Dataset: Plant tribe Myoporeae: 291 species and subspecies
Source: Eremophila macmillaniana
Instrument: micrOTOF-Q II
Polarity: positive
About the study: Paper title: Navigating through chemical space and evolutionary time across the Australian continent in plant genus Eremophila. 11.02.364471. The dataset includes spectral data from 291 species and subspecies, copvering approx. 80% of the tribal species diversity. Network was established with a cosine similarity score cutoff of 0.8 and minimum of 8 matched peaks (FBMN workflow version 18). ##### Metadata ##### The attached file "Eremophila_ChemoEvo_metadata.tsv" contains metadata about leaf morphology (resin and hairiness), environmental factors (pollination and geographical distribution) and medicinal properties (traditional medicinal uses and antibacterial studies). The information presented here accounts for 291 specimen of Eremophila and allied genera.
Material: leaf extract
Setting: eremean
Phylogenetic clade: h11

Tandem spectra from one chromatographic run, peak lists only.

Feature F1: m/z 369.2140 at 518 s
m/z;相対強度
95.0848;267
109.0998;164
161.1322;160
189.1270;181
203.1797;166
207.1374;195
241.1951;316
259.2041;592
269.1866;232
277.2159;694
278.2170;192
287.2016;859
305.2099;1000
306.2137;163

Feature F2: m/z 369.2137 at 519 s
m/z;相対強度
95.0862;234
99.0442;166
107.0860;154
121.1011;186
149.1309;163
189.1266;251
207.1387;185
241.1952;240
259.2048;640
269.1904;294
277.2175;852
287.1996;873
288.2039;174
305.2119;1000

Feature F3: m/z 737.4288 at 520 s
m/z;相対強度
305.2095;134
323.2187;164
324.2233;50
333.2056;296
334.2087;61
349.2012;47
351.2159;910
352.2204;190
353.2213;42
367.2134;122
368.2150;55
369.2266;1000
370.2299;219
371.2331;28

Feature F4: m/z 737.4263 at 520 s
m/z;相対強度
305.2108;109
306.2227;27
323.2211;148
333.2050;312
334.2085;66
349.2005;34
351.2158;877
352.2182;206
367.2122;94
368.2209;42
369.2262;1000
370.2314;233
371.2299;26
387.2394;26

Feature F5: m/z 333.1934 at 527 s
m/z;相対強度
95.0852;102
133.0975;80
147.0817;103
163.0769;118
175.1124;82
177.1258;82
201.1264;107
223.1652;100
271.2064;191
287.2012;110
289.2154;1000
305.2111;79
315.1949;91
317.2015;92

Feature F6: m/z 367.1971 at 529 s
m/z;相対強度
151.0760;776
179.0688;833
225.1593;332
235.1326;702
245.1547;460
247.1723;301
269.1882;302
271.1722;307
285.1844;791
303.1969;638
313.1799;599
331.1873;395
349.1985;1000
350.2008;265

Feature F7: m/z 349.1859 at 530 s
m/z;相対強度
81.0690;154
145.0995;221
159.1160;164
161.0973;153
163.0750;272
217.1228;158
241.1911;227
257.1840;171
269.1901;488
285.1855;233
287.2003;658
305.2092;1000
313.1785;182
333.2061;379

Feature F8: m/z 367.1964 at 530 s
m/z;相対強度
81.0679;278
99.0443;394
107.0846;285
109.1013;276
151.0754;1000
179.0714;480
217.1576;328
235.1334;519
245.1490;308
285.1855;705
303.1960;681
313.1772;850
331.1898;444
349.2031;713

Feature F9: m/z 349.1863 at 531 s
m/z;相対強度
95.0848;297
147.0783;275
159.1171;284
163.0769;572
199.1475;248
243.1743;301
269.1897;552
285.1809;380
287.2011;765
303.1929;390
305.2136;1000
313.1814;311
315.1935;251
333.2073;514

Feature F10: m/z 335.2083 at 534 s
m/z;相対強度
97.0651;513
99.0426;398
105.0696;686
107.0837;339
119.0849;430
133.1021;318
145.0993;385
147.0800;1000
159.1169;365
161.1296;339
241.1543;343
259.1698;384
287.1985;512
317.2129;564

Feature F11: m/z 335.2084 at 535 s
m/z;相対強度
97.0652;662
105.0692;718
119.0858;331
145.1012;369
147.0802;1000
157.1008;366
159.1155;409
173.1322;342
203.1407;319
259.1687;473
287.2031;444
289.2122;336
299.2018;326
317.2086;763

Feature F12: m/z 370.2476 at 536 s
m/z;相対強度
97.0619;95
99.0416;124
115.0770;137
147.0798;175
255.1821;137
259.1686;105
287.1834;244
289.2149;153
299.1946;121
305.2051;145
317.2099;430
318.2187;140
335.2218;1000
336.2243;322

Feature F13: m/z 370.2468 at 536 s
m/z;相対強度
97.0664;138
105.0695;97
115.0742;255
119.0883;105
201.1675;108
203.1412;107
221.1458;98
259.1730;99
287.1971;205
299.2072;153
305.2094;188
317.2094;397
335.2229;1000
336.2204;238

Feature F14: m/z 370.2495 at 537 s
m/z;相対強度
97.0636;181
115.0741;316
119.0789;138
203.1394;181
259.1662;217
277.1783;172
277.2111;145
287.1954;330
289.2123;218
299.2039;333
305.2015;145
317.2072;333
335.2224;1000
336.2315;274

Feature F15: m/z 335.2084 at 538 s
m/z;相対強度
97.0644;764
99.0429;451
105.0688;916
119.0870;452
133.1021;479
145.0635;442
147.0805;1000
147.1155;461
173.1304;445
259.1691;530
287.1985;653
289.2115;450
299.1997;447
317.2119;945

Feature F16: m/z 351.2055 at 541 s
m/z;相対強度
69.0694;344
95.0833;353
109.1015;291
135.0802;708
163.0743;1000
181.0870;716
187.1514;358
269.1901;280
273.1814;351
287.1986;872
288.2021;324
305.2082;627
315.1935;434
333.2028;674

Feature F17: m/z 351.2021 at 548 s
m/z;相対強度
95.0501;1000
123.0436;400
135.0781;386
145.0966;387
147.1155;351
159.1150;447
177.1266;733
271.1990;390
273.1833;641
287.2045;754
297.1841;409
305.2144;661
315.1931;941
333.2046;546

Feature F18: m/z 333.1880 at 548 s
m/z;相対強度
81.0700;195
119.0867;175
121.1033;128
129.0700;149
133.1006;190
147.0799;1000
161.0964;192
163.0740;160
201.1265;152
215.1401;148
271.2056;128
287.2010;154
289.2145;278
317.2037;139

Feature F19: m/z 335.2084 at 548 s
m/z;相対強度
119.0851;257
121.1012;99
131.0863;132
133.1019;104
147.0797;1000
159.1140;111
165.0896;149
173.1342;131
185.1328;99
201.1272;99
271.2072;138
289.2101;219
299.1968;151
317.2072;126

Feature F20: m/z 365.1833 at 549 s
m/z;相対強度
205.1597;140
233.1519;109
237.1159;139
241.1536;109
259.1621;107
273.1869;155
285.1820;140
291.1913;132
315.2004;128
319.1899;1000
320.1949;211
329.1713;192
331.1852;122
347.1841;252

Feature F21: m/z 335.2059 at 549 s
m/z;相対強度
95.0474;100
95.0844;119
107.0840;117
119.0840;138
129.0684;120
145.0988;97
147.0795;1000
159.1146;121
161.0932;98
173.1349;113
201.1292;108
271.2032;141
289.2152;248
299.2019;147

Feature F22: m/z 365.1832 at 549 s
m/z;相対強度
205.1254;129
217.1605;100
233.1523;145
291.1914;130
301.1852;145
303.1909;183
317.1753;103
319.1903;1000
320.1942;201
329.1693;254
330.1767;131
331.1925;141
333.2048;119
347.1849;232

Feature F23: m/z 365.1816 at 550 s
m/z;相対強度
123.1223;102
271.1636;96
273.1718;109
299.1660;107
300.1614;98
301.1837;114
303.1930;169
315.1905;87
319.1891;1000
320.1954;244
329.1758;283
330.1774;113
347.1877;317
348.1926;92

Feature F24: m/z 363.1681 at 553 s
m/z;相対強度
123.1154;275
175.0401;141
243.1745;157
253.1573;126
271.1738;363
281.1612;133
299.1626;1000
300.1646;234
301.1775;264
317.1709;190
319.1910;584
327.1616;228
329.1695;184
347.1855;863

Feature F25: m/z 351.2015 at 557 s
m/z;相対強度
119.0862;204
145.1004;246
159.1149;280
165.0945;235
171.1151;257
173.1288;223
175.1103;226
185.1346;217
229.1587;302
269.1884;263
287.2002;1000
288.1989;269
305.2030;501
333.2075;284

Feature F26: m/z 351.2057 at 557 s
m/z;相対強度
95.0861;259
107.0851;272
121.0612;265
121.1008;241
159.1182;388
165.0919;366
219.1367;401
269.1931;302
287.2029;1000
288.2020;268
303.1950;431
305.2075;859
315.1880;277
333.2039;372

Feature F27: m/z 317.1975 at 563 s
m/z;相対強度
93.0683;256
105.0701;235
107.0846;369
109.0999;434
111.0426;309
119.0857;308
121.1030;229
129.0696;568
133.1028;294
147.0792;1000
159.1143;402
173.1311;330
271.2050;417
299.2018;374

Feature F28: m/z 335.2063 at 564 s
m/z;相対強度
107.0845;498
111.0425;335
119.0857;529
133.1017;312
147.0816;317
147.1141;370
165.0897;274
173.1288;353
177.1626;478
201.1276;253
243.2088;365
271.2076;511
289.2153;1000
299.1990;387

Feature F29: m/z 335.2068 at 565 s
m/z;相対強度
95.0844;423
107.0852;487
111.0429;384
119.0860;356
121.1014;263
133.1002;408
149.1302;282
175.1467;276
177.1620;405
243.2027;225
271.2018;610
289.2149;1000
290.2172;278
299.1970;317

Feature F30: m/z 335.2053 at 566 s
m/z;相対強度
95.0838;312
107.0847;396
111.0451;405
119.0846;302
133.1014;494
147.1164;266
159.1172;283
175.1460;283
177.1616;397
243.2124;285
253.1929;253
271.2050;544
289.2135;1000
299.1996;287

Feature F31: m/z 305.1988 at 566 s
m/z;相対強度
83.0912;102
85.0624;102
105.0710;115
121.1022;99
129.0716;86
137.0970;346
145.1042;83
147.0808;1000
148.0843;115
161.0955;104
165.0914;470
203.1688;85
243.1722;89
305.2028;95

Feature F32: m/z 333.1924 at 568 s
m/z;相対強度
69.0699;172
95.0883;65
107.0879;76
125.1311;120
147.0792;85
159.1142;64
161.0598;99
163.0741;269
259.2005;65
271.2100;69
287.2010;1000
288.2046;201
289.2097;115
315.1977;187

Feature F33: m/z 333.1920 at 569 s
m/z;相対強度
69.0697;202
95.0845;92
107.0826;76
123.1147;72
125.1304;119
149.0599;73
161.0573;110
163.0741;232
177.1599;83
203.1441;90
287.2024;1000
288.2003;216
289.2234;99
315.1946;292

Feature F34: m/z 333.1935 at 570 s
m/z;相対強度
69.0681;168
83.0867;68
123.1185;55
125.1320;128
135.0810;58
147.0808;66
149.0602;87
163.0748;173
287.1995;1000
288.2041;176
289.2111;86
299.1975;58
315.1953;238
316.1996;58

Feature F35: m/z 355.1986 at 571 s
m/z;相対強度
95.0859;178
119.0823;197
149.0612;189
203.1045;565
217.1189;407
245.1921;171
255.1705;263
273.1862;1000
274.1915;282
277.1752;170
291.1940;642
301.1780;800
302.1852;189
319.1916;250

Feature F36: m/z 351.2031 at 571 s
m/z;相対強度
95.0479;784
95.0829;198
99.0431;279
149.0579;191
159.1156;197
165.0913;559
173.1302;323
177.1273;613
211.1518;187
269.1912;154
287.2003;1000
288.2007;171
305.2048;235
333.2068;317

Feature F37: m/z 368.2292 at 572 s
m/z;相対強度
95.0497;502
95.0846;184
177.1243;315
247.1700;243
263.1597;209
269.1925;219
287.1999;1000
288.2054;244
303.2002;203
305.2119;857
306.1696;183
315.1988;202
333.2024;368
351.2220;290

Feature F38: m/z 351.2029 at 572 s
m/z;相対強度
95.0488;925
99.0453;302
119.0839;144
121.1003;135
123.1157;164
145.1008;133
165.0910;306
177.1258;739
229.1568;192
269.1899;156
287.1991;1000
288.2023;275
305.2085;229
333.2042;266

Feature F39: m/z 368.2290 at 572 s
m/z;相対強度
95.0494;484
99.0433;202
177.1279;374
245.1844;132
247.1690;160
269.1920;165
287.1985;1000
288.2050;190
297.1812;125
305.2104;670
306.2100;183
315.1955;205
333.2026;406
351.2211;215

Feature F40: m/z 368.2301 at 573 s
m/z;相対強度
95.0490;481
99.0444;177
173.1338;117
177.1279;288
269.1857;145
287.1981;1000
288.2018;252
305.2100;792
306.2097;201
315.1971;155
333.2046;307
334.2101;149
351.2205;337
352.2155;144

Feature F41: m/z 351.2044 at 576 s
m/z;相対強度
95.0491;918
95.0857;185
99.0444;358
119.0883;162
147.0802;213
165.0893;202
177.1275;710
229.1586;206
269.1860;174
287.1989;1000
288.2028;234
289.2155;306
305.2103;246
333.2054;302

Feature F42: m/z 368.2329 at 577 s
m/z;相対強度
95.0497;426
99.0456;176
177.1282;394
201.1309;164
229.1586;194
247.1714;186
287.2006;1000
288.2034;220
289.2131;203
299.1909;181
305.2109;606
315.1944;211
333.2056;611
351.2122;362

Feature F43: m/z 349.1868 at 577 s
m/z;相対強度
95.0496;849
99.0451;215
145.0995;237
163.0755;214
165.0924;192
177.1262;703
189.1272;382
229.1609;184
257.1906;282
269.1910;277
287.2009;1000
303.1905;261
305.2140;263
333.2076;254

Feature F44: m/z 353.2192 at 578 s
m/z;相対強度
95.0480;492
99.0436;311
119.0850;449
137.0944;383
145.1019;283
147.0803;403
177.1263;568
259.1709;490
271.2043;626
287.1969;474
288.1995;362
289.2140;1000
299.1973;480
317.2128;471

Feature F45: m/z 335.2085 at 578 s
m/z;相対強度
95.0842;149
109.1044;155
119.0865;167
121.1014;160
131.0870;149
133.0979;212
137.0966;422
147.0788;1000
159.1162;219
165.0899;277
173.1297;186
177.1251;152
235.1669;187
289.2102;287

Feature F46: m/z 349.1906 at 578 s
m/z;相対強度
95.0500;873
95.0855;201
99.0431;350
163.0781;264
177.1270;942
189.1265;585
229.1543;306
257.1903;424
285.1827;246
287.2016;1000
288.2122;200
303.1938;433
305.2077;312
333.2039;428

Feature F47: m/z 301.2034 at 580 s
m/z;相対強度
69.0688;39
91.0544;204
93.0705;33
95.0861;61
107.0868;45
116.0606;43
123.1168;31
129.0674;51
131.0847;1000
132.0863;103
133.1023;42
145.1009;46
157.1050;42
165.0907;28

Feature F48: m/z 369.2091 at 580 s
m/z;相対強度
95.0501;441
177.1257;283
229.1545;215
269.1896;174
287.2002;1000
288.2029;205
289.2183;216
305.2122;635
306.2213;171
307.2232;211
315.1936;274
317.2107;184
333.2068;451
351.2082;239

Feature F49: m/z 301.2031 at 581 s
m/z;相対強度
81.0697;26
91.0538;189
95.0848;78
107.0856;31
115.0538;28
123.1179;33
129.0751;26
131.0854;1000
132.0891;111
133.1024;46
145.1008;69
157.1014;24
159.1192;32
165.0947;23

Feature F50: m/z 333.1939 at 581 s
m/z;相対強度
81.0704;296
95.0858;321
107.0834;238
119.0860;293
131.0839;477
133.1017;257
145.1001;382
147.0792;1000
159.1167;364
171.1180;348
173.1294;285
215.1443;272
287.2005;543
315.1935;262

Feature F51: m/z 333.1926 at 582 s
m/z;相対強度
105.0691;222
119.0850;243
131.0866;296
143.0871;215
145.1020;456
147.0795;1000
159.0799;256
159.1178;361
171.1160;213
173.1294;266
185.1308;386
241.1899;227
269.1933;247
287.1998;556

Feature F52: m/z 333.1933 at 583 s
m/z;相対強度
95.0865;368
107.0856;359
119.0857;408
131.0865;444
145.1000;569
147.0805;1000
147.1111;368
159.1168;756
171.1163;368
173.1291;492
185.1306;390
269.1885;465
287.2014;699
315.1977;384

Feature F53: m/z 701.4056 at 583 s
m/z;相対強度
287.1994;205
288.2006;86
297.1783;85
305.2219;52
315.1953;634
316.1970;107
317.2007;87
331.1799;81
333.2068;1000
334.2136;203
335.2159;119
349.2018;149
351.2169;481
352.2205;132

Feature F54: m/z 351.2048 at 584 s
m/z;相対強度
95.0493;862
99.0426;232
145.1012;140
147.0793;163
159.1172;179
177.1280;557
189.1275;128
229.1608;173
245.1922;124
269.1862;168
287.2005;1000
288.2051;230
305.2118;286
333.2064;316

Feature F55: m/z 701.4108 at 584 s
m/z;相対強度
287.2057;102
297.1781;101
305.2131;111
315.1962;621
316.1974;150
317.2077;92
319.1888;46
333.2050;1000
334.2066;224
335.2257;160
349.2016;52
351.2167;331
352.2151;118
353.2373;50

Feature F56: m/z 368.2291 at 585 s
m/z;相対強度
95.0482;402
147.0781;207
147.1160;182
163.0732;231
177.1275;231
269.1877;342
287.2014;1000
288.2053;276
305.2121;471
315.1946;388
316.1990;199
333.2096;422
334.2104;205
351.2171;248

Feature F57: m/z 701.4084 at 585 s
m/z;相対強度
287.2042;84
297.1828;86
315.1948;498
316.1969;126
317.2069;198
333.2064;1000
334.2087;213
335.2209;118
336.2328;58
349.1989;61
350.2062;56
351.2186;329
352.2195;89
368.2602;58

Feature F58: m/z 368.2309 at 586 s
m/z;相対強度
95.0497;232
99.0437;173
163.0753;330
173.1371;181
247.1699;174
269.1865;477
273.1807;319
287.2000;1000
288.2031;227
297.1825;355
305.2088;425
306.2110;165
315.1949;602
333.2077;458

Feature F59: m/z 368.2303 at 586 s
m/z;相対強度
163.0761;431
173.1295;222
189.1301;208
217.1225;220
229.1582;215
241.1981;272
269.1880;595
273.1826;316
287.2003;1000
288.2037;265
297.1845;397
305.2127;726
315.1963;761
333.2086;438

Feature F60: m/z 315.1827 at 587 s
m/z;相対強度
69.0704;268
93.0702;261
95.0852;359
119.0497;1000
119.0862;262
123.1143;270
145.0997;269
147.0828;434
157.0975;325
159.1146;288
171.1163;324
199.1480;300
269.1860;452
297.1826;305

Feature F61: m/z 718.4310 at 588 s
m/z;相対強度
253.1972;51
297.1879;98
315.1925;199
316.1982;65
317.2080;54
333.2052;513
334.2144;82
335.2148;68
349.1932;104
351.2167;165
365.2219;54
368.2437;1000
369.2462;309
370.2443;51

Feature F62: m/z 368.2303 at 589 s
m/z;相対強度
119.0874;225
157.0998;192
163.0744;315
177.1269;208
207.0990;217
247.1665;209
269.1906;638
273.1875;225
287.2005;1000
288.2012;235
297.1877;390
305.2120;543
315.1977;510
333.2014;395

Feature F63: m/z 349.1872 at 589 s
m/z;相対強度
95.0497;241
159.1167;182
163.0749;638
211.1452;191
241.1945;203
251.1789;308
253.1939;248
259.2027;181
269.1917;751
285.1818;197
287.2021;1000
297.1859;265
305.2113;374
315.1927;308

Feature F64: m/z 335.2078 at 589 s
m/z;相対強度
107.0484;510
147.0808;1000
149.0948;438
159.1182;505
213.1638;617
219.1368;456
241.1577;431
269.1911;497
271.2032;630
287.1996;701
288.2018;489
289.2166;608
299.2007;749
317.2107;513

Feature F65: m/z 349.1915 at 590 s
m/z;相対強度
95.0480;270
95.0852;231
145.0982;232
159.1175;272
163.0753;773
171.1135;257
185.1334;254
247.1666;250
251.1775;278
269.1892;637
287.2010;1000
297.1872;326
305.2094;529
315.1928;270

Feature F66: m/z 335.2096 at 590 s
m/z;相対強度
107.0864;294
121.0995;279
131.0852;331
133.1011;321
147.0800;864
149.0947;372
159.1181;366
187.1472;341
213.1612;469
241.1574;300
271.2027;320
287.2032;500
289.2151;1000
299.1982;420

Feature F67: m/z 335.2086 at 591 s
m/z;相対強度
85.0637;235
107.0844;208
119.0854;221
147.0803;629
161.0948;191
189.1241;279
201.1282;197
213.1617;197
271.2046;356
287.2032;327
289.2160;1000
290.2232;203
299.2007;341
317.2128;261

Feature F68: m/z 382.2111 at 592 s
m/z;相対強度
105.0635;80
107.0848;93
215.1417;80
221.1678;81
271.1692;80
275.1747;94
283.1702;109
301.1814;102
303.2003;171
317.1688;137
319.1911;1000
320.1981;239
329.1768;126
347.1914;233

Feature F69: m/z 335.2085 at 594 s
m/z;相対強度
69.0693;167
147.0809;763
159.1161;100
163.0750;153
165.0924;198
173.0965;122
187.1447;147
201.1259;118
215.1417;144
271.2047;412
289.2154;1000
290.2188;196
299.1989;164
317.2104;302

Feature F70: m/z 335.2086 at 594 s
m/z;相対強度
69.0705;234
95.0851;112
119.0867;124
147.0805;1000
148.0847;123
163.0757;185
165.0899;243
201.1263;176
215.1430;169
271.2049;496
289.2165;966
290.2185;182
299.2000;215
317.2097;360

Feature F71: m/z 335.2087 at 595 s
m/z;相対強度
69.0698;157
137.0960;179
147.0809;998
163.0758;207
165.0916;286
173.0957;137
201.1273;155
215.1457;173
271.2058;451
272.2071;129
289.2154;1000
290.2169;198
299.2000;168
317.2107;405

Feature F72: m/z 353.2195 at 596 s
m/z;相対強度
123.1182;163
137.0956;171
147.0787;171
147.1151;159
173.1332;282
187.1509;176
213.1621;175
215.1363;167
271.2060;467
289.2182;1000
290.2151;215
299.2009;172
317.2084;261
335.2166;284

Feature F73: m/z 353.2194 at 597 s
m/z;相対強度
109.0688;121
131.0854;202
147.1147;157
149.0966;122
161.1343;160
173.1300;198
213.1637;128
229.1606;142
231.1787;160
271.2078;259
289.2161;1000
290.2200;182
317.2114;147
335.2228;241

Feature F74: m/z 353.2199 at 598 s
m/z;相対強度
95.0853;159
119.0860;164
161.1294;134
173.1345;152
175.1094;136
213.1586;206
231.1756;273
253.1892;152
271.2072;291
277.1816;141
289.2173;1000
290.2249;222
317.2097;210
335.2224;235

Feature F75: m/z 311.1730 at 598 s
m/z;相対強度
107.0849;57
109.0989;98
119.0837;96
121.1013;132
133.1037;57
149.0978;85
201.1647;74
203.1040;58
219.1753;129
229.1585;149
247.1690;1000
248.1752;161
259.1671;200
277.1796;208

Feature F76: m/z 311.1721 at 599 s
m/z;相対強度
81.0720;58
109.1011;61
121.1004;84
159.1191;67
191.1823;62
201.1591;131
219.1724;114
229.1615;148
230.1608;53
247.1702;1000
248.1737;240
259.1703;120
265.1791;80
277.1860;101

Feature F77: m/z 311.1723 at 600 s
m/z;相対強度
93.0704;43
109.0991;64
111.0842;49
119.0840;74
121.1002;74
149.0965;52
159.1154;44
201.1634;83
203.1357;71
219.1734;96
229.1543;154
247.1682;1000
248.1724;185
259.1714;47

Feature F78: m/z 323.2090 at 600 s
m/z;相対強度
85.0645;227
95.0491;764
99.0446;455
133.1025;226
159.1184;204
171.1154;180
173.1311;181
177.1274;702
229.1548;253
245.1924;192
247.1693;377
269.1893;187
287.2008;1000
288.2048;191

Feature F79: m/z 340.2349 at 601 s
m/z;相対強度
85.0650;179
95.0486;295
99.0435;291
109.1002;138
133.1000;148
173.1308;209
177.1274;298
229.1618;183
245.1861;134
247.1695;155
269.1867;155
287.2014;1000
288.2025;198
305.2063;260

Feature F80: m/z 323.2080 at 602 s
m/z;相対強度
85.0657;273
95.0485;822
99.0435;460
109.1023;210
119.0837;194
159.1149;187
171.1170;158
173.1317;222
177.1279;577
229.1601;196
247.1680;340
269.1915;200
287.1998;1000
288.2076;192

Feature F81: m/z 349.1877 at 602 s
m/z;相対強度
95.0860;420
159.1176;225
161.1331;285
163.0769;232
217.1219;262
245.1523;496
271.1662;265
273.1480;309
285.1862;354
289.1781;211
303.1945;1000
304.1971;281
331.1934;726
332.1966;206

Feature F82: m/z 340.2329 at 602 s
m/z;相対強度
95.0492;365
99.0448;224
135.1158;168
173.1319;206
177.1299;252
191.1423;176
247.1656;173
257.1931;204
275.1998;316
285.1831;231
287.1991;1000
288.2017;281
303.1953;212
305.2104;230

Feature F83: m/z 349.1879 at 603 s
m/z;相対強度
85.0267;286
95.0863;605
107.0847;245
161.1336;345
217.1230;294
217.1584;310
245.1554;480
261.1838;237
273.1461;368
285.1855;315
289.1814;298
303.1956;1000
304.1921;268
331.1891;905

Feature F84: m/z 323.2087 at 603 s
m/z;相対強度
81.0701;165
85.0667;167
95.0500;686
99.0441;324
145.0977;200
171.1171;162
177.1277;539
187.1478;182
229.1563;212
245.1887;249
247.1721;235
269.1896;184
287.2001;1000
288.2010;182

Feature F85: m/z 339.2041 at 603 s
m/z;相対強度
95.0489;353
99.0443;389
119.0853;339
133.1022;300
173.1323;370
177.1285;412
229.1917;290
235.1668;342
257.1906;384
275.2021;695
285.1857;362
287.2008;1000
303.1963;335
305.2091;278

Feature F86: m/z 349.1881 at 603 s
m/z;相対強度
85.0282;306
95.0859;454
141.0891;259
161.1321;354
217.1223;340
243.1777;242
245.1532;588
261.1830;324
273.1470;253
285.1849;397
289.1766;516
303.1954;1000
304.1985;276
331.1913;948

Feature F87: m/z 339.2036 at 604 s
m/z;相対強度
95.0492;481
99.0426;622
119.0853;464
133.1029;392
159.1171;549
173.1313;631
177.1261;605
191.1438;408
257.1924;888
275.2003;1000
285.1816;894
287.1971;813
303.1928;567
305.2061;386

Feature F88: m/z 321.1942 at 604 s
m/z;相対強度
85.0645;282
95.0493;517
95.0837;228
99.0448;421
119.0868;257
133.0987;269
145.1017;221
159.1159;327
173.1350;280
177.1287;666
229.1551;210
245.1872;299
247.1680;337
287.1990;1000

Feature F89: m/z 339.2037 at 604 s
m/z;相対強度
99.0424;493
159.1178;379
161.1318;461
173.1318;517
177.1266;527
189.1632;303
191.1392;331
217.1605;318
235.1664;414
257.1902;702
275.1990;1000
285.1826;553
287.1988;516
303.1982;705

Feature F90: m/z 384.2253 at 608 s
m/z;相対強度
193.1247;152
195.1367;204
251.1241;158
257.1873;207
261.1722;122
275.2029;782
276.2050;295
285.1852;349
303.1930;1000
304.1996;147
313.1825;128
319.1889;118
321.2096;261
331.1895;262

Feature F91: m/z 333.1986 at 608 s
m/z;相対強度
95.0847;69
119.0854;104
129.0687;153
137.0960;211
145.1017;66
147.0813;1000
159.1182;81
165.0901;234
231.1718;74
271.2071;95
287.1998;363
288.2006;80
289.2142;165
299.2001;129
